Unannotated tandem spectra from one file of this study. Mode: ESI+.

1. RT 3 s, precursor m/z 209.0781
strong (>30%): 209.079
medium (5-30%): 81.071 84.960 93.070 107.086 109.102 113.060 126.128 149.096 191.143

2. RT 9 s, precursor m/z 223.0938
strong (>30%): 223.094
medium (5-30%): 55.038 84.960 95.086 121.101 135.117 187.149 191.022

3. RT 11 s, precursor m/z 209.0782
strong (>30%): 209.079
medium (5-30%): 84.960 86.097 95.086 97.952 105.884 121.101 135.081 145.101 151.076

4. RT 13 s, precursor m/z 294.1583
strong (>30%): 226.894 254.889 294.159
medium (5-30%): 67.947 68.955 208.883 236.878 250.155 250.894 268.904

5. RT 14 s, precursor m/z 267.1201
strong (>30%): 267.121
medium (5-30%): 52.928 77.082 83.086 86.042 98.985 179.104 182.235 209.079 265.287

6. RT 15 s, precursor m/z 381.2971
strong (>30%): 381.298
medium (5-30%): 59.944 79.937 85.028 112.099 157.029 160.184 182.947 193.050 351.347

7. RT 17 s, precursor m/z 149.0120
strong (>30%): 84.960
medium (5-30%): 102.971 105.963 120.981 121.029
weak (<5%): 56.966 65.039 93.070 105.034 107.086

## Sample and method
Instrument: Q Exactive
Preparation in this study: Chemical standards in plate wells, analysed by LC-MS/MS on a Q Exactive.
Run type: standard
Material: chemical standards (plate 2)
Method: Q Exactive, re-run after instrument repair
Dataset: MSMS-Chooser - GNPS00002 CORRECT
Keywords: GNPS, MSMS-Chooser, Chemical Standards
